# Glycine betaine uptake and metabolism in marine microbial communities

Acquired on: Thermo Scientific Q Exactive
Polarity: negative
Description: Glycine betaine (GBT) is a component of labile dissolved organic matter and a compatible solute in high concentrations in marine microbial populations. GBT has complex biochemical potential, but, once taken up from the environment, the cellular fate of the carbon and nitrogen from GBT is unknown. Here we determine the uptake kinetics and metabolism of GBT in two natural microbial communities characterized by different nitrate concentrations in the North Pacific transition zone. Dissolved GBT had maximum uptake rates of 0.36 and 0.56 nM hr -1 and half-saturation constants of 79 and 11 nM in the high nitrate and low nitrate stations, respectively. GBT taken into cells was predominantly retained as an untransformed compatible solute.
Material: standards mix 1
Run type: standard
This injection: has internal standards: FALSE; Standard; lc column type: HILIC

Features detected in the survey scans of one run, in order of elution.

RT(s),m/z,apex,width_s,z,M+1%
948,177.077,3.8e5,6,-,-
948,144.056,2.8e5,12,-,-
948,190.073,2.5e5,17,-,-
948,227.872,2.2e5,35,-,-
948,201.078,2.1e5,10,-,-
948,166.061,2.0e5,10,-,-
948,228.089,1.5e5,13,-,-
948,134.981,7.7e4,9,-,-
949,60.983,7.6e5,5,-,-
950,123.901,1.1e5,16,-,-
951,280.906,1.2e5,62,-,-
953,129.091,1.1e5,13,-,-
953,188.954,1.1e5,13,-,-
953,100.003,9.0e4,11,-,-
953,256.947,8.4e4,9,-,-
956,172.062,1.8e5,9,-,-
957,68.013,7.8e5,5,-,-
957,136.051,6.9e5,7,-,-
957,148.051,6.4e5,8,-,-
957,82.029,6.3e5,5,-,-
957,92.024,6.2e5,7,-,-
957,134.035,6.0e5,6,-,-
957,163.062,5.7e5,4,-,-
957,81.045,5.1e5,7,-,-
957,162.067,3.1e5,9,-,-
957,99.019,2.8e5,15,-,-
957,173.046,2.5e5,10,-,-
957,201.078,2.0e5,8,-,-
957,146.035,1.8e5,7,-,-
957,72.008,1.8e5,22,-,-
957,61.009,1.7e5,4,-,-
957,161.046,1.6e5,8,-,-
957,160.051,1.5e5,6,-,-
957,216.089,1.4e5,7,-,-
957,88.003,1.4e5,37,-,-
957,166.054,1.3e5,31,-,-
957,135.055,1.2e5,5,-,-
957,160.062,1.2e5,6,-,-
958,152.046,1.6e5,6,-,-
958,100.039,1.4e5,14,-,-
960,96.959,7.4e5,49,-,-
960,206.952,1.2e5,11,-,-
960,161.083,9.4e4,8,-,-
961,213.073,1.5e5,11,-,-
962,196.062,7.5e4,7,-,-
963,80.011,1.7e5,9,-,-
963,105.935,1.2e5,9,-,-
964,191.019,1.1e5,9,-,-
965,227.869,1.9e5,18,-,-
965,215.074,1.9e5,38,-,-
965,123.901,1.4e5,7,-,-
965,94.992,1.0e5,37,-,-
967,60.869,5.4e5,4,-,-
967,130.040,8.9e5,4,-,-
967,118.040,7.7e5,4,-,-
967,90.009,7.4e5,5,-,-
967,157.051,6.9e5,4,-,-
967,121.051,6.7e5,5,-,-
967,120.056,6.6e5,5,-,-
967,122.035,6.1e5,11,-,-
967,163.062,5.9e5,10,-,-
967,171.067,5.7e5,4,-,-
967,159.067,5.7e5,4,-,-
967,136.051,5.6e5,8,-,-
967,105.045,5.2e5,5,-,-
967,162.066,4.9e5,4,-,-
967,189.078,4.0e5,4,-,-
967,116.024,3.2e5,6,-,-
967,160.051,3.0e5,5,-,-
967,202.073,2.9e5,9,-,-
967,216.089,2.8e5,4,-,-
967,173.082,2.8e5,14,-,-
967,121.040,2.4e5,9,-,-
967,146.071,2.3e5,13,-,-
967,172.062,2.3e5,11,-,-
967,133.040,2.1e5,14,-,-
967,190.073,2.0e5,7,-,-
967,146.035,1.9e5,10,-,-
967,164.046,1.5e5,11,-,-
968,175.062,3.5e5,37,-,-
968,161.046,2.2e5,6,-,-
968,157.012,9.7e4,12,-,-
970,65.013,6.3e5,17,-,-
971,61.027,2.3e5,9,-,-
971,135.944,1.5e5,90,-,-
972,82.029,5.0e5,6,-,-
973,134.981,1.2e5,4,-,-
974,85.028,1.1e5,22,-,-
975,191.019,8.0e4,11,-,-
976,201.078,1.4e5,8,-,-
976,119.024,8.7e4,6,-,-
976,199.170,6.3e4,7,-,-
978,60.974,1.4e5,10,-,-
979,131.082,3.8e5,31,-,-
979,100.039,1.2e5,17,-,-
979,94.029,9.1e4,11,-,-
980,280.905,1.2e5,9,-,-
980,162.959,7.0e4,10,-,-
981,205.159,1.6e5,62,-,-
981,129.091,9.2e4,8,-,-
982,184.062,8.5e4,7,-,-
983,171.138,1.0e5,30,-,-
985,114.935,1.7e5,118,-,-
985,141.000,1.1e5,5,-,-
988,111.019,2.1e5,8,-,-
988,190.073,1.7e5,11,-,-
988,60.870,6.1e5,14,-,-
988,214.080,1.7e5,23,-,-
988,188.954,1.1e5,37,-,-
989,148.051,7.0e5,8,-,-
989,92.024,6.6e5,5,-,-
989,136.051,5.5e5,6,-,-
989,95.024,4.2e5,4,-,-
989,138.066,3.1e5,5,-,-
989,124.051,3.1e5,8,-,-
989,227.868,1.8e5,11,-,-
989,166.054,1.1e5,9,-,-
990,293.176,9.0e4,14,-,-
992,161.092,1.6e5,40,-,-
993,180.957,3.4e5,165,-,-
994,92.049,1.7e5,66,-,-
994,138.019,7.2e4,8,-,-
995,95.979,9.5e4,8,-,-
996,123.901,1.1e5,24,-,-
997,61.027,2.9e5,28,-,-
998,60.870,3.9e5,7,-,-
1000,237.124,1.1e5,9,-,-
1000,122.966,7.0e4,12,-,-
1001,105.935,1.5e5,50,-,-
1001,129.091,9.7e4,13,-,-
1003,60.983,7.4e5,9,-,-
1005,210.078,1.3e5,7,-,-
1006,136.051,9.6e5,4,-,-
1006,148.051,9.3e5,4,-,-
1006,92.024,8.7e5,4,-,-
1006,122.035,8.6e5,4,-,-
1006,66.009,8.5e5,4,-,-
1006,134.035,7.4e5,4,-,-
1006,131.035,7.3e5,4,-,-
1006,82.029,7.0e5,5,-,-
1006,120.056,6.7e5,7,-,-
1006,95.024,6.5e5,4,-,-
1006,159.067,6.1e5,4,-,-
1006,121.051,5.9e5,10,-,-
1006,82.040,5.6e5,4,-,-
1006,107.024,5.6e5,4,-,-
1006,108.019,5.4e5,7,-,-
1006,150.066,5.1e5,5,-,-
1006,118.040,5.0e5,7,-,-
1006,162.066,5.0e5,4,-,-
1006,171.067,4.9e5,5,-,-
1006,65.997,4.8e5,7,-,-
1006,110.035,4.8e5,5,-,-
1006,130.040,4.7e5,8,-,-
1006,175.062,4.6e5,4,-,-
1006,124.051,4.6e5,5,-,-
1006,157.051,4.5e5,13,-,-
1006,125.035,4.4e5,5,-,-
1006,133.051,4.4e5,6,-,-
1006,138.066,4.0e5,8,-,-
1006,121.040,3.7e5,6,-,-
1006,90.009,3.7e5,5,-,-
1006,149.046,3.7e5,9,-,-
1006,147.067,3.6e5,7,-,-
1006,202.073,3.1e5,10,-,-
1006,97.040,3.1e5,11,-,-
1006,172.062,3.1e5,4,-,-
1006,152.046,2.7e5,5,-,-
1006,111.019,2.7e5,6,-,-
1006,198.078,2.5e5,11,-,-
1006,187.062,2.4e5,5,-,-
1006,137.035,2.2e5,4,-,-
1006,160.051,2.2e5,4,-,-
1006,164.046,2.0e5,10,-,-
1006,134.071,2.0e5,15,-,-
1006,173.082,1.9e5,14,-,-
1006,116.024,1.8e5,11,-,-
1006,119.024,1.8e5,14,-,-
1006,96.008,1.6e5,7,-,-
1006,146.071,1.5e5,8,-,-
1006,184.062,1.5e5,7,-,-
1006,150.030,1.5e5,8,-,-
1006,191.094,9.4e4,5,-,-
1006,141.000,9.3e4,21,-,-
1008,89.023,9.9e4,8,-,-
1008,80.011,1.6e5,67,-,-
1008,101.034,9.0e4,6,-,-
1009,61.036,2.5e5,58,-,-
1010,304.920,1.0e5,14,-,-
1011,210.059,2.1e5,9,-,-
1011,216.089,2.0e5,9,-,-
1011,174.067,8.8e4,9,-,-
1012,65.013,9.3e5,5,-,-
1012,68.013,8.1e5,5,-,-
1012,136.051,7.0e5,5,-,-
1012,92.024,6.6e5,5,-,-
1012,82.029,6.5e5,4,-,-
1012,148.051,6.0e5,4,-,-
1012,81.045,4.1e5,6,-,-
1012,150.066,3.9e5,6,-,-
